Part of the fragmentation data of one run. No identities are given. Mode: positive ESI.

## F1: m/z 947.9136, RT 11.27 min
548.4750,67
561.4860,111
562.4903,172
563.5015,93
564.5055,132
575.5020,134
576.5047,201
577.5179,68
578.5199,127
589.5139,77
590.5203,135
591.5353,69
592.5369,112
603.5314,92
604.5372,150
606.5513,65
618.5526,125
619.5634,88
620.5688,156
632.5641,95
633.5797,83
634.5829,163
646.5826,154
647.5958,466
648.5990,1000
650.6154,125
660.5966,152
661.6111,179
662.6160,445
673.6107,125
674.6144,299
675.6279,275
676.6311,684
688.6292,108
690.6476,68
930.8539,120

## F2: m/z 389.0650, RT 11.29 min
116.9686,302
134.9790,42
152.9895,24
195.0366,1000
329.0070,17
371.0552,189
389.0670,54

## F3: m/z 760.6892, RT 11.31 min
184.0731,1000
369.3502,448
383.3662,54
758.1408,29
760.6854,132

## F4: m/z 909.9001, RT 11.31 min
239.2367,11
495.4381,13
496.4440,13
523.4707,145
524.4739,192
551.5019,133
552.5059,204
579.5331,294
580.5361,499
607.5642,534
608.5674,1000
622.5813,14
635.5949,399
636.5983,842
650.6160,11
663.6250,101
664.6297,279
692.6555,15
906.9480,33

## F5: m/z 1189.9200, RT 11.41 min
116.9682,32
195.0361,665
259.0663,9
906.7680,7
907.7516,7
953.8427,71
965.8481,12
994.8579,9
995.8737,36
1129.8748,7
1173.1251,10
1186.1700,9
1189.9229,1000

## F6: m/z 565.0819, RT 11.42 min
116.9682,31
195.0361,268
252.9572,14
268.9499,38
294.9999,19
310.9968,55
329.0062,160
353.0407,35
371.0540,1000
565.0839,79

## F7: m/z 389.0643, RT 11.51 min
116.9686,297
134.9785,45
152.9889,20
195.0362,1000
329.0085,11
371.0536,182
389.0647,60

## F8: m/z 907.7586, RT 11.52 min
549.4767,5
577.5118,10
578.5198,21
579.5247,11
580.5277,16
592.5331,8
593.5361,5
593.5767,6
603.5353,9
604.5327,11
605.5455,78
606.5499,130
607.5608,62
608.5650,76
608.5990,16
619.5974,23
620.6053,42
621.6159,5
622.5565,10
625.5164,15
633.5828,24
634.5855,42
635.5864,9
636.6051,7
648.5707,10
890.8650,14
907.7695,1000

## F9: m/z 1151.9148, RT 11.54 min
116.9682,41
134.9818,11
195.0357,1000
237.0845,12
689.6428,13
717.6670,16
957.8484,23
969.9021,12
989.8976,12
993.8865,342
1069.8806,46
1069.9185,61
1134.8129,13
1135.0673,30

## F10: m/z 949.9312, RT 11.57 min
535.4653,94
536.4750,145
549.4861,237
550.4890,332
563.5010,374
564.5035,544
577.5157,174
578.5217,273
591.5314,48
592.5366,87
620.5673,54
624.5782,39
647.5922,60
648.5991,173
649.6071,451
650.6113,944
651.5979,120
652.6031,130
661.6097,103
662.6147,267
663.6238,165
664.6321,435
675.6260,344
676.6279,1000
677.6407,289
678.6432,852
689.6359,106
690.6463,303
692.6613,93
703.6534,59
704.6611,197
932.8586,53

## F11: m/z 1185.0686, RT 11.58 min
237.0842,17
549.4838,6
575.5009,50
577.5179,43
579.5270,7
601.5106,32
601.5339,5
602.5209,7
603.5328,427
604.5370,11
605.5471,57
615.5321,7
629.5529,47
631.5614,73
633.5744,5
657.5840,13
659.5930,7
857.7609,13
883.7284,6
883.7663,26
885.7863,167
911.7983,32
911.8348,13
913.8248,9
995.8856,5
1020.8947,45
1167.8811,12
1168.0001,10
1168.0371,23
1168.0791,6
1185.0640,1000

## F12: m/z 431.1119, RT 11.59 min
116.9682,186
134.9785,34
152.9880,13
195.0360,780
237.0835,1000
431.1139,67

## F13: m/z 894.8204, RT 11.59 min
149.1298,8
161.1318,11
175.1516,8
189.1645,9
201.1604,16
203.1817,9
215.1825,12
243.2083,9
257.2251,14
367.3365,53
369.3508,79
471.4241,8
473.4357,17
485.4420,10
513.4587,13
549.4941,8
551.5012,10
565.5118,11
566.5185,8
579.5441,8
593.5416,37
594.5688,10
595.5421,458
607.5797,17
619.5894,8
620.6082,15
620.6989,22
621.5593,719
621.6297,15
622.6161,10
623.5751,508
635.5708,8
649.5900,241
651.6108,12
877.7968,21
894.8253,1000

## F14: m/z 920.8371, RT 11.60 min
201.1644,12
367.3355,34
369.3506,29
471.4170,11
539.4812,11
595.5444,11
619.5622,15
620.5965,11
621.5587,1000
623.5733,178
647.5724,95
648.6404,12
649.5899,373
675.6088,16
920.8401,729

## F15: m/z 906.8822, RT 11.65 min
369.3504,12
549.4880,42
551.5023,19
563.5018,69
577.5174,197
578.5168,39
579.5282,97
591.5303,37
593.5775,24
603.5289,26
604.5370,101
605.5451,590
606.5496,235
607.5900,840
619.6003,184
620.7017,15
621.6160,125
632.5663,28
633.6136,1000
635.6311,227
647.6312,159
661.6404,74
889.8533,176

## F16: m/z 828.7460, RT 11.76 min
135.1175,14
147.1197,22
161.1353,15
179.1787,12
184.0727,51
203.1778,23
219.2099,25
231.2085,13
233.2248,28
237.0850,26
247.2353,16
257.2263,13
259.2457,20
287.2767,25
367.3522,20
368.1811,17
369.3503,689
395.3635,12
397.3838,12
443.3915,79
592.6733,1000
634.7189,560
634.7690,13
643.5609,15
645.4921,19
687.5956,11
687.6252,11
769.6668,28
810.7032,12
811.4669,12
811.7310,126

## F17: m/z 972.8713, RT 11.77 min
365.3202,9
367.3331,11
369.3520,36
603.5320,21
623.5772,19
645.5664,10
647.6334,9
648.6339,9
649.5876,103
651.6014,12
671.5731,35
673.5911,858
699.6080,28
699.6551,14
701.6705,17
955.8696,26
955.9097,12
972.8745,1000

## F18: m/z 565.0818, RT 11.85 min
116.9693,30
195.0356,259
268.9509,32
295.0031,17
310.9961,64
329.0075,132
353.0445,26
371.0543,1000
565.0863,69

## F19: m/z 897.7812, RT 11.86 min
161.1322,18
255.2350,17
367.3355,29
368.3330,21
369.3531,114
370.3546,78
473.4337,12
474.4281,16
511.4620,15
512.4763,22
541.4999,20
542.4989,14
595.5426,19
596.5528,60
609.5406,18
610.5651,21
622.6232,11
623.5729,393
623.6268,21
624.5762,1000
638.6169,17
651.6011,30
652.6040,84
703.6096,11
880.8131,72

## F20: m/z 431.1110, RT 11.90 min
116.9679,179
134.9785,34
152.9890,14
195.0362,717
237.0828,1000
431.1129,80

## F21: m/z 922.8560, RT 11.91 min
201.1638,14
257.2245,13
367.3362,39
369.3506,28
473.4329,19
541.4967,11
621.5590,112
623.5740,1000
649.5904,545
651.6049,67
922.8549,542

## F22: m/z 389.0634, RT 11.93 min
116.9684,287
134.9786,44
152.9882,19
195.0362,1000
329.0075,12
371.0532,184
389.0651,56

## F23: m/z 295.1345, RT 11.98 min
59.0628,16
114.9524,16
116.9683,592
117.9720,13
134.9784,70
152.9889,24
195.0363,1000
196.0402,61
237.0834,984
295.1377,34

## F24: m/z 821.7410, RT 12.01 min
184.0719,8
237.2221,5
369.3515,27
521.4549,101
522.4582,161
523.4696,11
524.4705,13
536.4792,6
547.4731,47
548.4746,107
549.4852,120
550.4894,257
551.5051,9
575.5007,43
576.5040,125
577.5119,15
578.5218,48
603.5323,16
604.5359,35
648.7433,9
649.7357,11
649.7623,7
744.6156,13
761.8503,16
762.5689,6
763.5940,28
804.6932,16
821.7382,1000

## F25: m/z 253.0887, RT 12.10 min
59.0632,510
88.9377,38
108.9104,11
114.9531,35
116.9684,836
134.9790,67
150.9557,16
152.9891,26
193.0036,30
195.0365,1000
253.0888,112

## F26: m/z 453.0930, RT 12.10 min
195.0423,43
217.0187,331
259.0640,1000
277.0829,11
371.1592,27
392.9586,11
392.9901,11
453.0891,264

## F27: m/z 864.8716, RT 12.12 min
59.0622,29
239.2385,33
549.4948,45
551.4957,64
563.5002,266
564.5035,129
565.5131,1000
566.5067,23
575.4936,27
577.5123,887
578.5233,47
579.5245,117
589.5173,20
590.5054,24
590.5306,29
591.5326,973
591.6026,920
592.5449,51
593.5419,133
604.5217,19
605.5502,155
619.5703,45
619.6383,32
723.5032,21
782.5675,57
782.5947,25
806.5490,21
847.7784,55
847.8465,39
847.8812,21
862.0051,49

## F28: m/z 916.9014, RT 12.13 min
59.0633,74
488.3006,20
579.5289,15
589.5137,95
591.5262,64
591.5782,39
591.6080,128
593.5402,15
603.5367,231
605.5284,16
612.8939,21
615.5250,51
616.5437,28
617.5476,597
617.6193,953
619.6335,14
629.5372,92
631.5411,36
631.5654,40
643.5580,36
643.6353,328
645.5758,24
645.6247,17
645.6497,61
645.6782,26
648.7338,52
754.5488,15
758.6880,23
834.5753,18
899.7382,16
899.8148,36
899.8644,41
907.7349,36
907.7636,36
916.8954,1000

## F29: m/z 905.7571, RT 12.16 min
576.5071,23
577.5177,72
578.5230,163
580.5350,19
603.5319,241
604.5355,571
605.5457,581
606.5491,1000
606.6282,23
623.5066,17
631.5743,35
632.5650,125
632.6255,22
634.5817,32
888.8060,41
902.9601,17

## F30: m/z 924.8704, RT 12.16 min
233.2230,50
259.2498,51
265.2483,65
283.2589,67
367.3401,58
368.1703,49
369.3502,1000
539.4996,242
539.5280,56
575.4937,52
577.5150,62
578.5217,100
601.5177,129
603.5333,259
609.5818,68
622.6213,107
623.5746,524
624.5690,54
625.5275,107
625.5476,79
637.5945,422
648.7294,111
649.6367,119
649.6721,114
650.6052,50
650.6455,358
651.5298,57
651.6102,440
651.6552,619
653.5705,51
665.6251,67
839.7034,137
842.7238,67
907.7674,99
907.8450,386
907.8920,86

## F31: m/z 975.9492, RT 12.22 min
88.0781,26
369.3518,45
575.4953,23
579.5253,21
579.5436,21
603.5030,23
603.5355,74
604.5323,133
622.6254,47
632.5748,34
647.6295,27
648.6379,115
649.5878,24
649.6478,56
649.7428,26
650.5852,40
650.6541,116
652.6015,24
673.5849,81
674.5988,186
674.6473,27
675.6596,520
676.6635,1000
688.6430,27
690.6444,35
691.6642,31
701.6257,21
701.6832,133
702.6395,25
702.6810,319
703.6926,43
704.6899,168
781.5663,33
907.7724,22
958.8931,43
958.9227,112

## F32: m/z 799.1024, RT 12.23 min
217.0181,596
393.0367,33
411.0467,1000
587.0636,45
605.0728,311
799.0995,163

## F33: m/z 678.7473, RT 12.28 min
338.3796,27
356.3898,1000
678.7481,475

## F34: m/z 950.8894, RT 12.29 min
201.1645,17
203.1787,11
215.1795,11
243.2135,11
257.2281,11
367.3365,45
369.3506,22
487.4505,13
501.4651,21
541.4927,11
595.5440,13
621.5573,17
623.5726,187
649.5895,828
651.6049,1000
677.6218,62
933.8631,11
950.8865,903

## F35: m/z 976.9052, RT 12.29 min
201.1664,10
257.2238,8
367.3359,25
369.3524,18
567.5147,10
577.5156,9
591.5384,9
593.5248,11
621.5590,121
623.5739,52
649.5875,737
651.6049,96
675.6021,48
675.6260,15
677.6196,488
679.6317,12
689.6251,20
691.6635,10
702.6685,8
703.6446,26
959.8529,8
976.9008,1000

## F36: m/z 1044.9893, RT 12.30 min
265.2520,5
603.5324,174
605.5487,14
631.5633,224
633.5760,25
659.5958,56
661.6103,24
687.6292,10
689.6403,49
691.6576,13
715.6536,20
717.6725,247
719.6858,18
743.6858,28
745.7042,455
771.7196,19
773.7338,29
1023.9236,10
1027.9580,26
1041.6256,14
1044.9816,1000

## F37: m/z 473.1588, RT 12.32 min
116.9683,188
134.9792,34
152.9886,16
159.0150,10
195.0364,926
201.0463,11
217.0138,10
237.0833,1000
279.0937,139
279.1168,25
413.2577,16
473.1599,175

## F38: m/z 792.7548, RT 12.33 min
147.1182,16
149.1381,16
184.0755,31
189.1623,19
191.1801,16
203.1801,15
229.1913,15
233.2240,16
243.2116,26
257.2246,16
287.2770,35
299.2738,44
301.2909,70
311.2679,38
369.3518,1000
381.3522,362
383.3671,426
493.3582,15
493.4178,124
519.4424,40
521.4559,137
547.4708,79
549.4806,47
575.4996,62
603.5421,27
607.5579,26
629.5563,36
651.5333,273
733.4822,18
734.5642,215
749.5026,55
749.5265,19
775.6746,16
775.7308,81
775.7748,19
789.9880,31

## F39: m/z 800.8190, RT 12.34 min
184.0734,34
217.0166,38
218.0200,16
219.0207,8
264.2705,50
369.3566,12
411.0460,39
412.0498,39
413.0500,25
446.4720,19
474.5020,24
476.4854,14
502.5317,622
504.5168,33
504.5503,10
530.5660,29
532.5440,650
560.5770,27
564.6509,11
606.0797,13
606.6885,13
800.8199,1000

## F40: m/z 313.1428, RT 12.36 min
55.0581,12
59.0660,43
62.9818,49
65.0424,26
91.0557,875
105.0286,96
121.0279,35
132.8906,37
149.0240,1000
187.0315,22
192.8462,33
193.0128,11
199.1500,23
205.0852,325
210.9533,23
222.1215,24
226.9876,157
231.1027,12
239.0712,62
255.0885,96
257.1450,13
267.0922,118
269.0346,151
295.0789,55
295.2295,14
296.1505,55
296.1920,117
296.2148,80
296.2338,21
313.1398,551

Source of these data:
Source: Homo sapiens
Method: positive mode QTOF
Material: cultured liver cells
Strain: HepG2
Project: Metabolomics Workbench ST000665 - GNPS - Nonalcoholic fatty liver disease (NAFLD) Studies
